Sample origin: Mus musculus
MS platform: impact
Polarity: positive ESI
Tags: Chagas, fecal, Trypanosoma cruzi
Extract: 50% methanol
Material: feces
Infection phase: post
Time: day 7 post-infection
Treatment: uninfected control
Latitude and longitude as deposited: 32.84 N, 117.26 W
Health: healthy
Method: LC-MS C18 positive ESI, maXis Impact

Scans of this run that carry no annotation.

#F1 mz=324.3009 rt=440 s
MAIN PEAKS, 10-100%: 62.067 / 67.061 / 79.060 / 81.076 / 91.059 / 93.075 / 95.091 / 105.075 / 107.090 / 109.106 / 119.090 / 121.105 / 123.122 / 133.106 / 135.121 / 147.122 / 306.282 / 307.268.

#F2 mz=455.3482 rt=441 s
MAIN PEAKS, 10-100%: 115.041 / 159.123 / 363.286. OTHER PEAKS, 0-10%: 107.092 / 109.105 / 121.105 / 133.104 / 149.101 / 165.094 / 187.153 / 189.169 / 242.144 / 324.296 / 453.256.

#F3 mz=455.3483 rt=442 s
MAIN PEAKS, 10-100%: 115.041 / 363.290. OTHER PEAKS, 0-10%: 95.090 / 107.094 / 116.044 / 123.123 / 133.107 / 145.107 / 149.018 / 149.139 / 151.082 / 159.123 / 161.138.

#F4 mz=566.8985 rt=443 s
MAIN PEAKS, 10-100%: 87.050 / 103.044 / 115.081 / 117.095 / 131.075 / 132.107 / 147.068 / 157.127 / 165.095 / 175.138 / 233.173 / 242.288 / 361.188 / 371.243 / 419.224 / 477.267 / 535.309 / 540.369.

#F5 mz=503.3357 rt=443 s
MAIN PEAKS, 10-100%: 131.076 / 201.102 / 467.309 / 467.813 / 468.315 / 500.378 / 501.355. OTHER PEAKS, 0-10%: 91.060 / 122.031 / 165.098 / 174.094 / 192.051 / 230.120 / 233.182 / 331.213 / 461.283 / 467.251 / 501.308.

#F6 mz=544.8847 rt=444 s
MAIN PEAKS, 10-100%: 87.050 / 103.046 / 108.092 / 115.080 / 117.095 / 157.128 / 175.138 / 233.178 / 317.162 / 371.244 / 375.200 / 389.258 / 433.246 / 491.291 / 505.325 / 518.347 / 518.854 / 543.335.

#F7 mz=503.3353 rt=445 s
MAIN PEAKS, 10-100%: 122.033 / 131.075 / 143.090 / 145.105 / 157.107 / 164.043 / 467.311 / 467.813 / 468.314 / 500.383 / 501.343. OTHER PEAKS, 0-10%: 129.076 / 133.104 / 147.120 / 175.135 / 230.127 / 259.140 / 447.293.

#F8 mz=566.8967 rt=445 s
MAIN PEAKS, 10-100%: 103.044 / 117.096 / 157.109 / 157.128 / 165.095 / 172.093 / 175.136 / 205.111 / 303.142 / 313.203 / 361.182 / 389.256 / 419.226 / 445.272 / 477.260 / 535.315 / 540.361 / 540.861.

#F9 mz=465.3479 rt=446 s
MAIN PEAKS, 10-100%: 119.089 / 149.100 / 165.097 / 189.131 / 191.112 / 203.182 / 215.183 / 313.217 / 317.255 / 381.279 / 427.358 / 463.308.

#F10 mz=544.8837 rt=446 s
MAIN PEAKS, 10-100%: 115.079 / 117.095 / 157.123 / 175.138 / 299.148 / 375.199 / 433.248 / 491.279 / 518.337 / 519.340 / 543.367.

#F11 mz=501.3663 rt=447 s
MAIN PEAKS, 10-100%: 467.315 / 499.328 / 499.379. OTHER PEAKS, 0-10%: 131.074 / 175.137 / 181.090 / 337.276 / 467.813 / 498.361.

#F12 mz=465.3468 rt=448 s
MAIN PEAKS, 10-100%: 149.100 / 165.096 / 166.096 / 189.129. OTHER PEAKS, 0-10%: 119.092 / 121.107 / 175.117 / 205.125 / 294.314 / 427.361 / 428.321 / 463.287.

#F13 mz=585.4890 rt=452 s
MAIN PEAKS, 10-100%: 95.091 / 121.105 / 123.122 / 131.074 / 147.122 / 217.199 / 243.215 / 253.223 / 261.224 / 279.234 / 280.238 / 297.247 / 547.348 / 547.849 / 583.360 / 583.863. OTHER PEAKS, 0-10%: 109.108 / 567.461.

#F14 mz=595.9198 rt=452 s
MAIN PEAKS, 10-100%: 87.050 / 99.087 / 103.079 / 117.096 / 131.076 / 175.138 / 189.119 / 233.181 / 337.247 / 361.189 / 462.275 / 562.372 / 562.876 / 594.278. OTHER PEAKS, 0-10%: 103.045 / 313.200 / 593.352 / 594.351.

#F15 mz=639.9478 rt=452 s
MAIN PEAKS, 10-100%: 87.050 / 99.086 / 103.045 / 115.082 / 117.097 / 131.075 / 133.090 / 159.144 / 165.094 / 175.135 / 215.144 / 233.179 / 275.113 / 606.412 / 606.907 / 613.411 / 623.361 / 636.925.

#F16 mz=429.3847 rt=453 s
MAIN PEAKS, 10-100%: 95.091 / 165.096 / 166.099. OTHER PEAKS, 0-10%: 81.075 / 83.092 / 109.105 / 121.106 / 137.102 / 147.121 / 149.101 / 151.079 / 161.136 / 162.141 / 175.153 / 177.095 / 427.359.

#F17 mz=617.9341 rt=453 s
MAIN PEAKS, 10-100%: 87.051 / 99.086 / 103.044 / 115.080 / 117.096 / 131.075 / 132.078 / 133.093 / 175.137 / 233.179 / 255.162 / 291.222 / 313.204 / 389.249 / 405.213 / 477.993 / 540.009 / 584.383.

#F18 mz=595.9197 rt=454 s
MAIN PEAKS, 10-100%: 99.086 / 103.042 / 115.081 / 117.096 / 131.074 / 147.072 / 175.139 / 186.130 / 233.179 / 361.187 / 389.254 / 462.266 / 477.268 / 535.309 / 562.375 / 569.378 / 569.882 / 593.357.

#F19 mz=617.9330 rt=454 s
MAIN PEAKS, 10-100%: 87.049 / 99.086 / 103.044 / 108.091 / 115.081 / 117.096 / 131.075 / 157.127 / 175.137 / 191.093 / 233.177 / 313.198 / 347.174 / 389.256 / 405.215 / 521.298 / 540.004 / 579.341.

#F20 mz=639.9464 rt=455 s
MAIN PEAKS, 10-100%: 87.049 / 99.085 / 103.044 / 115.079 / 117.096 / 131.072 / 157.127 / 165.093 / 175.137 / 233.178 / 255.165 / 313.203 / 333.150 / 391.196 / 507.276 / 613.409 / 636.421 / 636.913.

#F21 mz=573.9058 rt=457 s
MAIN PEAKS, 10-100%: 87.050 / 99.086 / 103.044 / 117.096 / 118.099 / 157.128 / 161.086 / 175.136 / 233.178 / 255.165 / 276.069 / 331.210 / 375.203 / 433.242 / 447.300 / 491.290 / 547.363 / 549.331.

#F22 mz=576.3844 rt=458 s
MAIN PEAKS, 10-100%: 87.051 / 99.087 / 103.045 / 107.088 / 117.095 / 157.108 / 175.138 / 253.221 / 276.070 / 313.199 / 331.209 / 375.200 / 389.256 / 433.240 / 491.289 / 547.369 / 547.870 / 549.324.

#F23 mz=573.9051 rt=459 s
MAIN PEAKS, 10-100%: 99.086 / 103.044 / 115.081 / 117.096 / 131.074 / 157.126 / 161.083 / 175.139 / 233.176 / 235.210 / 253.219 / 276.069 / 313.201 / 375.201 / 433.241 / 491.286 / 547.868 / 549.339.

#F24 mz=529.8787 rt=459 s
MAIN PEAKS, 10-100%: 103.081 / 117.097 / 131.074 / 175.139 / 496.336 / 496.831.

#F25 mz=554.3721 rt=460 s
MAIN PEAKS, 10-100%: 87.050 / 99.085 / 115.079 / 117.057 / 117.096 / 131.072 / 157.127 / 175.135 / 233.178 / 255.158 / 313.204 / 331.174 / 389.219 / 505.300 / 505.332 / 518.340 / 525.354 / 525.853.

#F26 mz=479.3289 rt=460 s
MAIN PEAKS, 10-100%: 95.091 / 106.070 / 165.097 / 175.151 / 187.041 / 297.078 / 395.262 / 396.260 / 461.306.

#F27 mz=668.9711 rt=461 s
MAIN PEAKS, 10-100%: 59.057 / 103.082 / 117.096 / 131.074 / 133.090 / 175.138 / 189.118 / 193.118 / 233.180 / 635.419 / 635.922 / 636.414 / 665.469 / 667.385. OTHER PEAKS, 0-10%: 87.043 / 667.446.

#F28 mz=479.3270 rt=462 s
MAIN PEAKS, 10-100%: 95.090 / 121.108 / 133.108 / 165.097 / 187.040 / 191.113 / 203.144 / 327.196 / 328.200 / 395.258 / 461.305.

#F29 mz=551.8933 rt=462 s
MAIN PEAKS, 10-100%: 81.039 / 99.085 / 117.058 / 117.096 / 133.094 / 157.109 / 157.126 / 175.138 / 331.208 / 389.219 / 390.214 / 447.258 / 447.301 / 505.306 / 518.345 / 525.349 / 525.857 / 526.358.

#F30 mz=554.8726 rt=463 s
MAIN PEAKS, 10-100%: 89.064 / 117.061 / 117.097 / 175.105 / 175.137 / 233.176 / 313.169 / 389.220 / 447.262 / 448.257 / 505.301 / 525.356 / 552.360 / 553.365.

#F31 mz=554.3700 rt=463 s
MAIN PEAKS, 10-100%: 87.051 / 117.060 / 117.096 / 131.076 / 175.136 / 331.176 / 371.244 / 389.216 / 389.250 / 390.220 / 447.250 / 447.296 / 503.311 / 505.299 / 525.356 / 525.859 / 526.351.

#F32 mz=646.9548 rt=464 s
MAIN PEAKS, 10-100%: 99.086 / 103.045 / 103.080 / 115.081 / 117.096 / 131.075 / 133.090 / 157.126 / 175.138 / 189.120 / 233.178 / 255.158 / 279.235 / 333.242 / 335.258 / 613.404 / 613.902 / 643.430.

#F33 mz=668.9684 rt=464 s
MAIN PEAKS, 10-100%: 81.036 / 87.050 / 99.087 / 103.047 / 108.090 / 117.096 / 131.073 / 157.128 / 175.135 / 233.177 / 234.185 / 277.213 / 449.240 / 565.316 / 635.422 / 635.913 / 665.445 / 666.417.

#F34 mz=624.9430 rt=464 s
MAIN PEAKS, 10-100%: 131.075 / 622.029 / 623.033. OTHER PEAKS, 0-10%: 117.096 / 175.138 / 540.011 / 591.393 / 591.891.

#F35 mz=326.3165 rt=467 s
MAIN PEAKS, 10-100%: 62.067 / 69.075 / 79.060 / 81.075 / 83.091 / 93.075 / 95.091 / 97.104 / 107.091 / 109.106 / 121.105 / 135.123 / 149.137 / 308.298 / 309.284 / 310.291. OTHER PEAKS, 0-10%: 111.121 / 247.245.

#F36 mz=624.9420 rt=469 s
MAIN PEAKS, 10-100%: 103.044 / 117.096 / 175.137 / 540.007 / 622.032 / 623.030. OTHER PEAKS, 0-10%: 87.051 / 108.091 / 115.080 / 147.070 / 157.126 / 205.110 / 233.179 / 477.268 / 535.310 / 593.352 / 598.397 / 598.899.

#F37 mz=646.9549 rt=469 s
MAIN PEAKS, 10-100%: 87.051 / 103.044 / 115.081 / 117.097 / 157.126 / 175.138 / 186.130 / 233.178 / 313.201 / 335.258 / 347.174 / 389.253 / 405.211 / 463.251 / 579.342 / 620.420 / 637.378 / 643.429.

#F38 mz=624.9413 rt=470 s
MAIN PEAKS, 10-100%: 117.096 / 622.030 / 623.031. OTHER PEAKS, 0-10%: 103.044 / 157.126 / 175.137 / 233.179 / 361.187 / 419.228 / 447.295 / 477.269 / 535.316 / 540.006 / 593.354 / 598.399.

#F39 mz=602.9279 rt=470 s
MAIN PEAKS, 10-100%: 87.049 / 99.086 / 103.044 / 108.092 / 115.080 / 117.095 / 157.126 / 165.096 / 175.137 / 186.130 / 233.179 / 255.159 / 375.204 / 389.254 / 433.242 / 491.290 / 549.322 / 576.389.

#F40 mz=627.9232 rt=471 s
MAIN PEAKS, 10-100%: 87.050 / 103.044 / 117.096 / 131.074 / 157.125 / 175.138 / 233.178 / 255.161 / 313.200 / 331.217 / 361.185 / 419.225 / 477.268 / 535.315 / 536.304 / 593.352 / 594.353 / 598.407.

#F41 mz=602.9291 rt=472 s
MAIN PEAKS, 10-100%: 87.051 / 103.044 / 115.079 / 117.096 / 157.130 / 165.096 / 175.136 / 186.126 / 233.179 / 313.204 / 331.204 / 375.198 / 429.277 / 433.245 / 471.347 / 491.283 / 549.327 / 599.402.

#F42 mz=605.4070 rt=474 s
MAIN PEAKS, 10-100%: 103.044 / 117.095 / 175.140 / 277.170 / 291.240 / 313.202 / 371.239 / 375.194 / 433.249 / 545.367 / 549.327 / 576.388 / 576.877 / 577.389 / 603.417.

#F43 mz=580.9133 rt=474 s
MAIN PEAKS, 10-100%: 81.038 / 99.086 / 108.089 / 117.060 / 117.095 / 157.109 / 157.124 / 175.136 / 233.180 / 255.157 / 331.175 / 389.219 / 447.257 / 505.296 / 554.374 / 554.871 / 563.349.

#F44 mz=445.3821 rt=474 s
MAIN PEAKS, 10-100%: 149.101 / 151.080 / 191.109. OTHER PEAKS, 0-10%: 121.108 / 150.104 / 152.083 / 161.138 / 165.098 / 189.129 / 205.125.

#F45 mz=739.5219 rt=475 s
MAIN PEAKS, 10-100%: 86.102 / 116.076 / 117.096 / 120.085 / 175.137 / 233.172 / 261.164 / 263.142 / 264.144 / 346.277 / 364.287 / 459.359 / 460.364 / 477.367 / 737.487 / 737.987. OTHER PEAKS, 0-10%: 376.224 / 624.437.

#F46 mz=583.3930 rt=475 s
MAIN PEAKS, 10-100%: 81.038 / 117.059 / 117.096 / 157.128 / 175.136 / 233.177 / 255.159 / 313.203 / 331.173 / 331.215 / 389.257 / 447.261 / 447.300 / 487.328 / 505.300 / 554.377 / 563.336 / 564.358.

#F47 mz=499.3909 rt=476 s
MAIN PEAKS, 10-100%: 347.255 / 497.357.

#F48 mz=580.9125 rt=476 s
MAIN PEAKS, 10-100%: 117.060 / 117.096 / 157.108 / 157.129 / 175.140 / 233.179 / 313.203 / 389.217 / 390.255 / 447.259 / 448.255 / 505.301 / 545.372 / 554.374 / 554.881 / 563.344.

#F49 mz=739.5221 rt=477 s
MAIN PEAKS, 10-100%: 86.102 / 116.074 / 117.095 / 120.085 / 175.138 / 263.142 / 459.361 / 737.487 / 737.987. OTHER PEAKS, 0-10%: 99.085 / 115.081 / 157.127 / 186.128 / 233.173 / 261.163 / 346.279 / 364.286 / 460.362.

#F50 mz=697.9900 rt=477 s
MAIN PEAKS, 10-100%: 99.085 / 103.044 / 108.091 / 117.095 / 137.113 / 157.107 / 157.126 / 175.138 / 233.180 / 253.131 / 291.218 / 333.155 / 389.254 / 449.236 / 507.279 / 565.325 / 681.403 / 694.466.

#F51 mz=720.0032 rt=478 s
MAIN PEAKS, 10-100%: 99.086 / 103.042 / 108.090 / 117.096 / 133.091 / 157.127 / 175.137 / 233.178 / 319.137 / 331.214 / 377.178 / 493.264 / 551.302 / 609.356 / 667.385 / 715.984 / 716.475 / 716.975.

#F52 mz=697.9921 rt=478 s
MAIN PEAKS, 10-100%: 87.048 / 99.086 / 103.045 / 108.091 / 117.095 / 157.109 / 158.080 / 175.137 / 186.128 / 233.179 / 313.203 / 333.152 / 391.197 / 507.277 / 565.322 / 623.366 / 681.409 / 694.465.

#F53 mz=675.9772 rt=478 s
MAIN PEAKS, 10-100%: 87.050 / 99.086 / 103.044 / 108.091 / 117.096 / 133.090 / 157.109 / 157.126 / 163.101 / 175.137 / 176.141 / 186.128 / 233.176 / 331.216 / 405.211 / 521.298 / 637.381 / 672.439.

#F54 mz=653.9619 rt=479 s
MAIN PEAKS, 10-100%: 87.049 / 99.084 / 103.044 / 108.090 / 115.082 / 117.095 / 118.100 / 157.127 / 175.138 / 186.128 / 205.112 / 233.179 / 331.212 / 419.224 / 477.268 / 535.314 / 593.347 / 627.422.

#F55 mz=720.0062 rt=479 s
MAIN PEAKS, 10-100%: 87.050 / 89.066 / 99.085 / 103.045 / 108.092 / 115.082 / 117.096 / 133.092 / 157.130 / 175.137 / 186.128 / 233.179 / 435.221 / 447.295 / 551.306 / 715.969 / 716.480 / 716.976.

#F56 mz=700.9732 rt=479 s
MAIN PEAKS, 10-100%: 99.086 / 103.045 / 117.096 / 157.108 / 157.127 / 175.137 / 186.128 / 233.179 / 255.161 / 313.202 / 331.212 / 333.154 / 389.252 / 391.196 / 507.277 / 565.320 / 623.363 / 681.399.

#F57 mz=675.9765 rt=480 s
MAIN PEAKS, 10-100%: 99.086 / 103.044 / 108.091 / 115.079 / 117.096 / 157.125 / 175.137 / 233.177 / 313.201 / 347.170 / 389.256 / 405.219 / 447.292 / 463.255 / 521.291 / 579.332 / 637.378 / 672.443.

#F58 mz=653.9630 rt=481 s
MAIN PEAKS, 10-100%: 99.086 / 103.044 / 108.091 / 117.096 / 147.070 / 157.109 / 157.128 / 175.137 / 186.128 / 233.179 / 313.203 / 361.185 / 389.256 / 419.229 / 477.268 / 535.314 / 593.350 / 651.392.

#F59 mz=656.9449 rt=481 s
MAIN PEAKS, 10-100%: 87.049 / 99.087 / 103.043 / 108.091 / 117.096 / 157.109 / 157.127 / 175.138 / 186.127 / 233.177 / 313.202 / 389.251 / 419.226 / 447.294 / 477.271 / 535.312 / 593.356 / 651.392.

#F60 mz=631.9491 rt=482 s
MAIN PEAKS, 10-100%: 87.049 / 99.085 / 103.043 / 108.091 / 115.082 / 117.096 / 133.090 / 157.126 / 161.084 / 175.136 / 233.180 / 375.201 / 389.251 / 433.248 / 491.283 / 549.326 / 605.411 / 607.362.

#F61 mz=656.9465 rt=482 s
MAIN PEAKS, 10-100%: 99.086 / 103.044 / 115.081 / 117.096 / 157.111 / 175.138 / 205.110 / 361.186 / 371.243 / 389.258 / 419.226 / 447.291 / 477.268 / 535.307 / 593.344 / 594.354 / 627.417 / 651.390.

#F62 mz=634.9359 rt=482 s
MAIN PEAKS, 10-100%: 87.049 / 99.087 / 103.044 / 117.096 / 157.107 / 157.127 / 175.136 / 233.177 / 255.163 / 313.204 / 375.202 / 389.252 / 433.239 / 447.295 / 491.282 / 549.328 / 605.410 / 607.363.

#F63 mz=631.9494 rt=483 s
MAIN PEAKS, 10-100%: 87.050 / 99.085 / 103.044 / 115.081 / 117.095 / 133.090 / 157.128 / 161.085 / 175.137 / 233.180 / 313.202 / 331.209 / 375.198 / 389.248 / 433.243 / 491.284 / 605.412 / 607.368.

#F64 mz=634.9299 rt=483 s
MAIN PEAKS, 10-100%: 99.087 / 103.043 / 108.090 / 117.095 / 157.129 / 175.137 / 233.176 / 313.204 / 331.211 / 371.242 / 375.201 / 389.253 / 433.241 / 447.294 / 491.286 / 492.288 / 605.405 / 607.371.

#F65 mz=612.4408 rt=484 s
MAIN PEAKS, 10-100%: 87.050 / 99.086 / 103.049 / 108.091 / 117.096 / 131.076 / 157.127 / 175.137 / 233.173 / 313.201 / 389.255 / 471.381 / 552.028 / 552.357 / 576.385 / 583.401 / 609.337 / 610.351.

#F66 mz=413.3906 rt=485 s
MAIN PEAKS, 10-100%: 149.101 / 151.080 / 189.131. OTHER PEAKS, 0-10%: 150.103 / 174.108 / 175.115 / 190.134 / 203.148.

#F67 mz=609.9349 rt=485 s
MAIN PEAKS, 10-100%: 87.050 / 99.085 / 117.060 / 117.098 / 131.076 / 157.127 / 175.139 / 233.180 / 279.239 / 313.198 / 389.219 / 447.261 / 447.302 / 448.259 / 471.381 / 563.338 / 583.392 / 583.897.

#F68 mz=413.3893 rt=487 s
MAIN PEAKS, 10-100%: 149.100 / 189.131. OTHER PEAKS, 0-10%: 150.103 / 151.081 / 175.118 / 190.134 / 203.149.

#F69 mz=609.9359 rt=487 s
MAIN PEAKS, 10-100%: 99.087 / 117.060 / 117.096 / 157.126 / 175.103 / 175.136 / 233.177 / 255.160 / 389.245 / 447.264 / 505.300 / 563.348 / 583.394 / 583.896 / 584.397 / 606.410 / 606.916 / 607.446.

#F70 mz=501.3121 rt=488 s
MAIN PEAKS, 10-100%: 499.341.

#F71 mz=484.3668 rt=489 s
MAIN PEAKS, 10-100%: 321.278 / 322.282 / 481.365 / 482.371. OTHER PEAKS, 0-10%: 165.096 / 186.068 / 467.349 / 481.279 / 481.315 / 482.266.

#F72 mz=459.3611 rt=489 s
MAIN PEAKS, 10-100%: 149.100 / 163.116 / 165.095 / 166.099 / 177.096 / 205.126 / 457.352. OTHER PEAKS, 0-10%: 121.106 / 149.137 / 175.117 / 189.096 / 191.110 / 203.112 / 219.142 / 413.338 / 441.337 / 442.344 / 457.309.

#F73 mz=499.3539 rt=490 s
MAIN PEAKS, 10-100%: 87.050 / 459.289 / 481.335 / 482.330 / 483.335 / 497.284 / 497.362. OTHER PEAKS, 0-10%: 265.151.

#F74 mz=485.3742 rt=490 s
MAIN PEAKS, 10-100%: 321.278 / 483.382. OTHER PEAKS, 0-10%: 482.260 / 482.369 / 483.273.
